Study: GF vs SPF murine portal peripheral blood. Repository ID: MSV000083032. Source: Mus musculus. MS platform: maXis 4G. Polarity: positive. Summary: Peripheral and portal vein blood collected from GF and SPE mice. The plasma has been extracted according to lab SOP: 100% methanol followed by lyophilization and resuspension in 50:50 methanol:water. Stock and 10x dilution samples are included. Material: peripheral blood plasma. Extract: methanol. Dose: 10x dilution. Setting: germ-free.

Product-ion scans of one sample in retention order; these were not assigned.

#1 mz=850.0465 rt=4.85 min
175.992   0.090 | 239.135   0.080 | 266.984   0.068 | 479.102   0.066 | 563.968   0.100
622.297   0.065 | 675.991   0.114 | 688.265   0.075 | 808.006   1.000 | 809.008   0.208

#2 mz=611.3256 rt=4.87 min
89.060   0.405 | 111.042   0.181 | 133.088   1.000 | 177.117   0.166 | 586.310   0.156
600.841   0.154 | 608.313   0.496 | 608.830   0.405 | 609.325   0.281 | 611.326   0.936

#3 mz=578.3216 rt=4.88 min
89.061   1.000 | 95.052   0.272 | 133.089   0.385 | 239.152   0.175 | 261.138   0.192
287.147   0.246 | 349.179   0.246 | 393.213   0.222 | 437.238   0.456 | 578.329   0.171

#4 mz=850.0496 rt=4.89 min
175.987   0.114 | 232.921   0.106 | 245.935   0.107 | 248.919   0.104 | 299.927   0.125
404.820   0.097 | 808.003   1.000 | 808.998   0.099 | 810.013   0.093 | 850.053   0.172

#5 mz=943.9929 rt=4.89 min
368.868   0.189 | 596.689   0.199 | 603.949   0.262 | 615.819   0.204 | 638.375   0.194
764.885   0.262 | 765.832   0.248 | 845.912   0.248 | 861.844   0.228 | 943.981   1.000

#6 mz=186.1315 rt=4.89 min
99.063   0.142 | 103.026   0.126 | 113.967   0.167 | 127.100   0.272 | 128.950   0.244
145.106   0.406 | 148.061   0.126 | 163.115   1.000 | 181.126   0.349 | 186.133   0.564

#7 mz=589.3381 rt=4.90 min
89.061   1.000 | 133.087   0.980 | 155.073   0.156 | 177.112   0.273 | 195.122   0.205
239.149   0.148 | 331.174   0.173 | 586.298   0.891 | 586.798   0.423 | 587.312   0.302

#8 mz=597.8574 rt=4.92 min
89.061   1.000 | 133.089   0.465 | 144.078   0.224 | 177.113   0.376 | 199.095   0.224
217.108   0.205 | 287.149   0.415 | 349.185   0.229 | 393.206   0.222 | 525.297   0.250

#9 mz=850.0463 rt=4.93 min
245.940   0.155 | 299.922   0.081 | 308.879   0.081 | 359.944   0.103 | 368.985   0.074
484.858   0.078 | 675.973   0.138 | 808.000   1.000 | 809.011   0.193 | 850.044   0.249

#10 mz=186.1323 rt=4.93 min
115.007   0.078 | 127.096   0.149 | 128.951   0.159 | 145.107   0.203 | 145.926   0.104
163.116   1.000 | 164.071   0.101 | 164.117   0.123 | 181.953   0.098 | 186.133   0.224

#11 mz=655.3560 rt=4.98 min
87.046   0.162 | 89.064   0.254 | 133.086   0.443 | 177.113   0.147 | 371.227   0.172
644.861   0.245 | 652.338   0.681 | 652.852   0.277 | 653.367   0.165 | 655.347   1.000

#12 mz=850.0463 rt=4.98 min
129.946   0.058 | 227.930   0.089 | 250.912   0.115 | 317.943   0.079 | 451.957   0.060
622.815   0.056 | 808.008   1.000 | 809.002   0.174 | 810.007   0.076 | 850.051   0.279

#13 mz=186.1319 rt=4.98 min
111.082   0.105 | 127.097   0.375 | 143.921   0.134 | 145.105   0.228 | 163.001   0.092
163.116   1.000 | 163.940   0.146 | 181.124   0.563 | 181.951   0.203 | 186.130   0.089

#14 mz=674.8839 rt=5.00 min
89.062   1.000 | 133.086   0.399 | 177.114   0.376 | 189.045   0.326 | 233.071   0.442
305.156   0.465 | 349.181   0.341 | 437.239   0.516 | 666.367   0.702 | 666.865   0.322

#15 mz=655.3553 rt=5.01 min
89.061   0.176 | 133.087   0.155 | 177.114   0.073 | 644.363   0.093 | 644.858   0.070
652.344   0.455 | 652.845   0.333 | 653.344   0.093 | 653.851   0.048 | 655.350   1.000

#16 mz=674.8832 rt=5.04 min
87.046   0.269 | 89.060   1.000 | 111.044   0.214 | 133.087   0.706 | 177.114   0.430
283.178   0.266 | 287.148   0.178 | 327.206   0.188 | 644.361   0.213 | 666.869   0.272

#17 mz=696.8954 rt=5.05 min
89.062   1.000 | 133.088   0.846 | 163.030   0.261 | 177.116   0.691 | 243.127   0.401
305.157   0.239 | 349.184   0.551 | 591.338   0.287 | 688.386   0.368 | 688.884   0.769

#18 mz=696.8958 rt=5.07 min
87.046   0.173 | 89.061   0.519 | 133.088   1.000 | 177.112   0.418 | 178.116   0.174
287.151   0.215 | 327.204   0.137 | 481.258   0.256 | 688.379   0.241 | 688.910   0.141

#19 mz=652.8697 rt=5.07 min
87.046   0.218 | 89.061   1.000 | 107.072   0.077 | 133.087   0.805 | 177.114   0.366
195.126   0.081 | 283.171   0.100 | 287.150   0.122 | 327.206   0.121 | 331.179   0.095

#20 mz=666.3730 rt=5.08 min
89.061   0.812 | 133.087   1.000 | 177.113   0.330 | 217.101   0.133 | 305.160   0.170
349.188   0.266 | 393.223   0.190 | 481.262   0.476 | 525.287   0.218 | 666.368   0.255

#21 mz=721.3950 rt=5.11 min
87.044   0.130 | 89.061   0.320 | 133.088   0.356 | 177.113   0.155 | 710.900   0.164
711.402   0.113 | 718.379   0.473 | 718.880   0.453 | 719.389   0.228 | 721.388   1.000

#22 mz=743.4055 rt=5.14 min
87.046   0.150 | 89.059   0.299 | 133.088   0.192 | 233.073   0.138 | 732.416   0.224
732.906   0.109 | 740.394   0.297 | 740.894   0.358 | 741.396   0.165 | 743.403   1.000

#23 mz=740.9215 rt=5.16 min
87.045   0.262 | 89.061   1.000 | 133.088   0.985 | 134.090   0.161 | 177.115   0.240
283.177   0.173 | 375.197   0.161 | 437.239   0.170 | 525.292   0.198 | 732.411   0.246

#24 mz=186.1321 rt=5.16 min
79.021   0.120 | 127.094   0.261 | 144.992   0.107 | 145.107   0.495 | 163.117   1.000
163.942   0.221 | 164.116   0.276 | 181.091   0.119 | 181.126   0.701 | 186.131   0.378

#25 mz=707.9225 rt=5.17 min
87.047   0.173 | 89.062   1.000 | 133.088   0.988 | 177.112   0.423 | 305.158   0.183
349.187   0.258 | 375.204   0.151 | 393.213   0.282 | 481.265   0.223 | 699.402   0.267

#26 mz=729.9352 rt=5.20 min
87.046   0.309 | 89.061   1.000 | 133.087   0.624 | 177.114   0.281 | 331.178   0.169
393.205   0.212 | 437.235   0.181 | 481.266   0.297 | 525.282   0.258 | 721.930   0.154

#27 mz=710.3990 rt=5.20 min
89.061   1.000 | 133.085   0.798 | 177.115   0.220 | 215.118   0.216 | 221.137   0.243
261.132   0.231 | 349.185   0.231 | 393.216   0.258 | 437.233   0.340 | 481.267   0.258

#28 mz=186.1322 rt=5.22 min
84.960   0.096 | 99.067   0.113 | 121.070   0.143 | 127.095   0.341 | 145.105   0.288
163.116   1.000 | 163.944   0.102 | 164.118   0.127 | 181.126   0.139 | 186.133   0.155

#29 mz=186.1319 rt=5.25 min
75.027   0.183 | 90.043   0.051 | 127.095   0.401 | 135.945   0.065 | 145.106   0.215
163.116   1.000 | 164.116   0.073 | 181.128   0.254 | 182.127   0.081 | 186.132   0.185

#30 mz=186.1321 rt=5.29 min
75.028   0.246 | 127.096   0.260 | 145.106   0.357 | 156.061   0.101 | 163.003   0.089
163.118   1.000 | 163.941   0.095 | 164.122   0.094 | 181.125   0.294 | 186.129   0.106

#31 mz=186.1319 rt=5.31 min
75.029   0.355 | 79.022   0.098 | 127.095   0.507 | 145.106   0.219 | 145.924   0.085
163.116   1.000 | 163.944   0.183 | 167.104   0.082 | 181.126   0.183 | 186.134   0.095

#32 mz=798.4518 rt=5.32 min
89.060   0.807 | 133.088   1.000 | 175.095   0.200 | 177.115   0.426 | 199.098   0.272
305.161   0.189 | 437.251   0.191 | 525.285   0.205 | 570.323   0.293 | 613.343   0.244

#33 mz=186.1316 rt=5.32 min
75.026   0.095 | 99.063   0.076 | 127.095   0.269 | 145.104   0.325 | 163.116   1.000
164.118   0.161 | 181.126   0.337 | 181.955   0.110 | 182.129   0.077 | 186.135   0.203

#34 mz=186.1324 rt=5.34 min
99.062   0.100 | 107.054   0.063 | 127.092   0.280 | 145.107   0.219 | 145.932   0.101
163.116   1.000 | 164.113   0.094 | 181.126   0.345 | 181.955   0.072 | 186.134   0.179

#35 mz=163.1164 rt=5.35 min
89.060   0.573 | 121.958   0.217 | 128.052   1.000 | 137.057   0.745 | 138.054   0.306
138.927   0.191 | 140.058   0.510 | 149.064   0.644 | 152.990   0.229 | 163.116   0.675

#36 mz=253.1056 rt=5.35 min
121.028   0.074 | 123.043   0.760 | 137.059   0.533 | 149.014   0.081 | 179.069   0.426
185.012   0.093 | 185.081   0.081 | 198.975   0.076 | 222.118   0.076 | 253.105   1.000

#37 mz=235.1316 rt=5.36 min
117.013   0.049 | 123.045   0.114 | 131.003   0.116 | 147.080   0.047 | 171.964   0.061
177.085   0.053 | 185.055   0.045 | 213.039   0.043 | 225.025   0.043 | 235.132   1.000

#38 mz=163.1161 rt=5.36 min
101.037   0.419 | 107.026   0.351 | 137.055   0.439 | 140.067   0.608 | 144.001   0.324
147.044   0.318 | 148.061   0.324 | 149.065   1.000 | 160.078   0.311 | 163.116   0.514

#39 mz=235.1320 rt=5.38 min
99.090   0.114 | 149.016   0.114 | 149.047   0.112 | 157.050   0.109 | 166.966   0.142
172.948   0.114 | 199.134   0.112 | 212.011   0.191 | 233.116   0.101 | 235.132   1.000

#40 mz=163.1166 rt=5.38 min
75.028   0.125 | 107.025   0.180 | 116.965   0.122 | 119.045   0.127 | 122.090   0.142
128.046   0.142 | 137.056   1.000 | 140.063   0.185 | 149.067   0.297 | 160.073   0.342

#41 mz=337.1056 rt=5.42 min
110.954   0.115 | 131.004   0.181 | 168.976   0.112 | 203.026   0.117 | 229.860   0.112
255.070   0.144 | 272.866   0.117 | 309.105   0.181 | 331.207   0.168 | 337.106   1.000

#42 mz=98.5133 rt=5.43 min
78.001   0.150 | 81.940   0.080 | 87.006   1.000 | 89.942   0.139 | 95.013   0.101
96.011   0.439 | 97.012   0.164

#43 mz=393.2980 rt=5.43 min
131.003   0.207 | 149.023   0.190 | 186.994   0.069 | 211.943   0.079 | 215.057   0.068
218.975   0.088 | 258.990   0.068 | 273.054   0.082 | 332.982   0.075 | 393.297   1.000

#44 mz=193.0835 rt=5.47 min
107.961   0.726 | 109.963   0.819 | 135.044   0.901 | 148.987   0.275 | 151.952   1.000
152.952   0.617 | 161.045   0.238 | 169.961   0.508 | 177.011   0.264 | 193.084   0.622

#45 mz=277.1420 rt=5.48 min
116.992   0.053 | 131.004   0.110 | 133.102   0.056 | 159.080   0.061 | 168.992   0.056
179.141   0.051 | 184.950   0.052 | 238.946   0.052 | 246.976   0.051 | 277.142   1.000

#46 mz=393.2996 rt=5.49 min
116.029   0.196 | 132.886   0.170 | 133.100   0.170 | 149.018   0.179 | 180.895   0.204
194.906   0.149 | 246.982   0.153 | 291.706   0.157 | 308.809   0.157 | 393.300   1.000

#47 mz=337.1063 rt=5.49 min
113.083   0.154 | 137.058   0.150 | 158.999   0.154 | 177.010   0.225 | 178.976   0.164
248.902   0.181 | 277.146   0.201 | 305.896   0.150 | 315.928   0.143 | 337.106   1.000

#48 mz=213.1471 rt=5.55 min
84.962   0.255 | 107.004   0.134 | 120.091   0.127 | 131.089   0.152 | 131.932   0.733
150.012   0.137 | 151.110   0.134 | 164.948   0.143 | 193.979   0.137 | 213.145   1.000

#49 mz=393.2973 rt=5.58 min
156.967   0.123 | 223.085   0.104 | 228.926   0.112 | 289.991   0.128 | 299.104   0.112
317.000   0.112 | 337.813   0.104 | 374.892   0.112 | 376.090   0.128 | 393.295   1.000

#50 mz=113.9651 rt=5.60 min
90.949   0.276 | 91.002   0.700 | 92.001   0.211 | 100.944   0.113 | 103.013   0.169
108.956   0.086 | 113.966   1.000

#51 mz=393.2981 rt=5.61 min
80.948   0.174 | 123.082   0.125 | 149.021   0.203 | 163.071   0.130 | 229.057   0.142
234.083   0.156 | 271.063   0.145 | 276.924   0.136 | 391.211   0.168 | 393.304   1.000

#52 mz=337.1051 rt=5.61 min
123.042   0.167 | 137.056   0.135 | 143.086   0.138 | 146.995   0.141 | 151.073   0.145
166.944   0.141 | 226.101   0.135 | 289.054   0.138 | 329.192   0.189 | 337.103   1.000

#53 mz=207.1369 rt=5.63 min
84.960   0.275 | 98.977   0.071 | 125.992   0.073 | 143.996   0.151 | 149.013   0.326
162.013   0.094 | 175.191   0.080 | 184.988   0.128 | 203.002   0.075 | 207.137   1.000

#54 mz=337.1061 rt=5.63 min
131.004   0.317 | 139.013   0.181 | 149.012   0.200 | 205.036   0.208 | 227.059   0.193
241.046   0.279 | 250.305   0.174 | 288.035   0.196 | 333.157   0.208 | 337.108   1.000

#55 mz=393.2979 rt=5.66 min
83.024   0.078 | 110.911   0.078 | 219.081   0.081 | 263.143   0.070 | 285.042   0.091
348.971   0.076 | 362.096   0.091 | 369.192   0.127 | 383.055   0.073 | 393.297   1.000

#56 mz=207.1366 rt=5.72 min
120.028   0.050 | 125.987   0.138 | 131.005   0.122 | 139.031   0.052 | 144.001   0.078
149.013   0.120 | 159.116   0.059 | 182.947   0.071 | 188.067   0.068 | 207.137   1.000

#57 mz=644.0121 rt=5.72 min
284.911   0.160 | 295.051   0.160 | 298.010   0.170 | 325.827   0.160 | 500.212   0.309
536.229   0.503 | 554.247   1.000 | 555.253   0.253 | 572.262   0.233 | 644.005   0.518

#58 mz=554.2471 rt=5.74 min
170.984   0.183 | 263.145   0.170 | 362.875   0.170 | 485.289   0.173 | 500.205   0.218
518.221   0.308 | 530.990   0.253 | 532.986   0.163 | 536.233   0.315 | 554.242   1.000

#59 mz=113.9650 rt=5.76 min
82.934   0.098 | 90.948   0.249 | 91.002   0.793 | 92.001   0.433 | 100.007   1.000
100.941   0.223 | 106.071   0.039 | 113.965   0.875

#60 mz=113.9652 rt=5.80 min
90.949   0.184 | 91.003   0.676 | 92.002   0.243 | 93.110   0.154 | 95.016   0.147
97.065   0.250 | 100.008   0.430 | 100.029   0.158 | 101.007   0.636 | 113.965   1.000

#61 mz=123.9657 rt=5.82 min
79.018   0.473 | 82.941   0.300 | 88.025   0.946 | 90.020   0.437 | 90.950   0.373
100.029   0.373 | 107.051   0.318 | 113.966   1.000 | 121.970   0.336 | 123.965   0.718

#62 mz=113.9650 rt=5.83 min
83.994   0.140 | 87.993   0.109 | 88.952   0.123 | 90.950   0.239 | 91.002   0.713
92.002   0.331 | 96.011   0.113 | 100.006   0.444 | 107.940   0.123 | 113.966   1.000

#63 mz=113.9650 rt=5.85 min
81.017   0.252 | 81.996   0.272 | 87.992   0.246 | 90.950   0.339 | 91.003   1.000
92.001   0.834 | 93.008   0.159 | 100.007   0.219 | 100.949   0.169 | 113.965   0.930

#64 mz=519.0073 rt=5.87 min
296.884   0.230 | 315.977   0.230 | 397.032   0.247 | 452.006   0.243 | 454.938   0.210
470.023   0.206 | 498.496   1.000 | 499.000   0.239 | 505.319   0.222 | 507.497   0.362

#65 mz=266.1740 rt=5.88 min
85.103   0.111 | 157.154   0.082 | 157.995   0.120 | 162.010   0.070 | 181.942   0.082
200.935   0.080 | 201.010   0.082 | 205.026   0.111 | 263.849   0.080 | 266.172   1.000

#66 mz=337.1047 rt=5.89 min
84.962   0.103 | 131.003   0.091 | 155.029   0.101 | 186.989   0.099 | 199.151   0.126
214.848   0.103 | 221.916   0.101 | 256.884   0.118 | 263.011   0.121 | 337.105   1.000

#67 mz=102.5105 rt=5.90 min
79.019   0.441 | 80.014   0.028 | 88.025   1.000 | 88.111   0.027 | 89.023   0.026
97.029   0.595 | 100.033   0.057

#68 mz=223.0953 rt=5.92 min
113.060   0.182 | 139.994   0.158 | 141.959   0.194 | 164.987   0.177 | 182.952   0.486
182.996   0.261 | 200.977   0.191 | 201.006   0.364 | 219.018   0.275 | 223.098   1.000

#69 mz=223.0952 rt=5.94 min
131.004   0.148 | 137.097   0.142 | 139.927   0.293 | 149.014   0.100 | 154.989   0.098
182.948   0.205 | 198.132   0.100 | 199.998   0.104 | 219.018   0.126 | 223.095   1.000

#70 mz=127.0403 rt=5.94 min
84.925   0.091 | 84.940   0.068 | 84.961   1.000 | 99.045   0.143 | 102.967   0.219
110.099   0.070 | 110.978   0.089 | 115.042   0.070 | 117.038   0.108 | 127.042   0.072

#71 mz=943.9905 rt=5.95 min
250.902   0.201 | 353.784   0.258 | 355.375   0.278 | 369.191   0.254 | 437.394   0.287
619.968   0.225 | 650.024   0.211 | 805.899   0.239 | 892.239   0.234 | 943.995   1.000

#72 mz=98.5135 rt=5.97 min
78.001   0.304 | 87.005   1.000 | 95.013   0.182 | 96.010   0.459

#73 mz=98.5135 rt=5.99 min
74.997   0.114 | 78.001   0.152 | 82.996   0.055 | 87.005   1.000 | 95.019   0.145
95.058   0.045 | 96.010   0.325

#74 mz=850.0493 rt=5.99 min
153.003   0.061 | 216.050   0.057 | 318.919   0.053 | 319.928   0.055 | 383.038   0.056
569.963   0.055 | 652.974   0.065 | 675.981   0.079 | 807.997   1.000 | 808.999   0.117

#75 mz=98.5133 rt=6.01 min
87.007   0.576 | 96.011   1.000

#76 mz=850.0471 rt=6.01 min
227.928   0.091 | 234.966   0.088 | 299.926   0.080 | 319.930   0.129 | 572.792   0.085
694.388   0.073 | 762.924   0.093 | 807.995   1.000 | 809.000   0.316 | 850.050   0.204

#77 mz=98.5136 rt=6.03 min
78.000   0.440 | 86.974   0.053 | 87.005   1.000 | 90.950   0.196 | 96.010   0.426
97.012   0.201

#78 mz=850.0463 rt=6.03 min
202.022   0.100 | 228.913   0.124 | 236.964   0.123 | 248.913   0.097 | 359.954   0.134
449.963   0.090 | 588.936   0.079 | 807.999   1.000 | 809.014   0.213 | 850.050   0.083

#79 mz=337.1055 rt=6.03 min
123.087   0.165 | 131.005   0.317 | 141.022   0.249 | 171.036   0.139 | 214.242   0.172
229.078   0.133 | 294.007   0.178 | 299.960   0.152 | 313.032   0.129 | 337.106   1.000

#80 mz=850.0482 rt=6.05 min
167.036   0.046 | 227.926   0.078 | 246.917   0.046 | 299.933   0.049 | 359.953   0.071
527.959   0.057 | 675.990   0.106 | 808.002   1.000 | 809.003   0.194 | 850.048   0.274

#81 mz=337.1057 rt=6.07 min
109.102   0.175 | 126.978   0.103 | 148.123   0.098 | 175.981   0.108 | 205.056   0.121
218.056   0.126 | 223.096   0.095 | 247.165   0.131 | 311.143   0.103 | 337.107   1.000

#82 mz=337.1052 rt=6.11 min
173.005   0.122 | 185.990   0.166 | 225.873   0.139 | 235.005   0.125 | 236.122   0.125
271.114   0.115 | 289.091   0.115 | 308.896   0.129 | 313.197   0.122 | 337.107   1.000

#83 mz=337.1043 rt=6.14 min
134.892   0.140 | 146.040   0.175 | 191.008   0.127 | 245.067   0.137 | 268.019   0.134
269.081   0.188 | 278.717   0.185 | 315.007   0.137 | 318.912   0.166 | 337.104   1.000

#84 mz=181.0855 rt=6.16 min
95.088   0.329 | 97.967   0.329 | 123.083   0.382 | 131.975   0.314 | 139.926   0.671
141.960   0.734 | 146.066   0.329 | 159.971   0.792 | 167.031   0.357 | 181.084   1.000

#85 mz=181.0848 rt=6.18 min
97.969   0.384 | 123.081   0.256 | 131.977   0.287 | 139.922   0.434 | 139.966   0.256
141.962   0.616 | 150.069   0.252 | 157.004   0.271 | 159.970   0.496 | 181.084   1.000

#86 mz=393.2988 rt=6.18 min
209.041   0.921 | 211.071   0.746 | 225.182   0.682 | 229.026   0.730 | 294.934   1.000
297.676   0.794 | 310.987   0.730 | 329.205   0.841 | 369.024   0.825 | 372.896   0.730

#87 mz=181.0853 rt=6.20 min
97.971   0.369 | 101.097   0.236 | 113.964   0.459 | 123.043   0.206 | 123.079   0.266
141.922   0.318 | 141.959   0.365 | 163.082   0.210 | 166.987   0.206 | 181.089   1.000

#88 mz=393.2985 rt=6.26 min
82.947   0.168 | 165.024   0.182 | 202.994   0.147 | 257.066   0.144 | 340.420   0.171
358.005   0.147 | 360.012   0.147 | 365.004   0.151 | 389.870   0.158 | 393.297   1.000

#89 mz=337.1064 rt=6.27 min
131.004   0.203 | 151.093   0.126 | 239.000   0.111 | 248.044   0.180 | 259.019   0.146
274.866   0.117 | 293.077   0.123 | 315.070   0.114 | 331.102   0.109 | 337.109   1.000

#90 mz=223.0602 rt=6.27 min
91.058   0.351 | 113.965   0.432 | 115.036   0.365 | 182.948   0.459 | 182.975   0.338
200.975   0.500 | 201.086   0.324 | 207.035   0.696 | 212.990   0.378 | 223.061   1.000

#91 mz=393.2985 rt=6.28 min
214.011   0.103 | 240.891   0.108 | 293.152   0.115 | 314.929   0.117 | 322.826   0.110
326.845   0.103 | 329.042   0.117 | 358.928   0.135 | 371.100   0.130 | 393.296   1.000

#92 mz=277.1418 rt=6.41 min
96.088   0.091 | 131.003   0.198 | 134.918   0.094 | 197.016   0.104 | 225.979   0.113
242.047   0.089 | 254.066   0.091 | 255.877   0.104 | 273.064   0.104 | 277.141   1.000

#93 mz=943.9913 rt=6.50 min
327.146   0.129 | 352.437   0.156 | 392.187   0.182 | 392.871   0.138 | 515.538   0.141
730.295   0.174 | 772.213   0.141 | 797.864   0.138 | 923.450   0.165 | 943.990   1.000

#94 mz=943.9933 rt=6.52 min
272.119   0.203 | 338.010   0.178 | 422.404   0.203 | 473.880   0.174 | 532.162   0.169
542.677   0.208 | 575.172   0.178 | 623.118   0.178 | 807.776   0.186 | 943.986   1.000

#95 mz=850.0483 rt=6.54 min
165.984   0.062 | 236.960   0.093 | 284.966   0.068 | 299.929   0.121 | 414.933   0.061
543.957   0.074 | 648.877   0.063 | 807.727   0.058 | 808.005   1.000 | 809.009   0.108

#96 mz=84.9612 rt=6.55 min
84.056   0.159 | 84.963   1.000

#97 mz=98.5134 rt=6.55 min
77.999   0.136 | 87.005   1.000 | 95.014   0.110 | 96.010   0.423

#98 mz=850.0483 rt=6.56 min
248.917   0.102 | 297.930   0.098 | 339.954   0.100 | 454.155   0.103 | 675.984   0.090
719.897   0.120 | 807.997   1.000 | 809.002   0.105 | 810.004   0.090 | 850.055   0.199

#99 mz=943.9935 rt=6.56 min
340.043   0.236 | 356.901   0.208 | 360.757   0.194 | 418.375   0.194 | 528.297   0.245
574.764   0.185 | 663.489   0.222 | 693.173   0.227 | 842.336   0.190 | 943.987   1.000

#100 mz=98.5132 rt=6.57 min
78.001   0.581 | 82.064   0.118 | 83.051   0.088 | 87.006   1.000 | 88.011   0.142
95.951   0.095 | 96.011   0.764
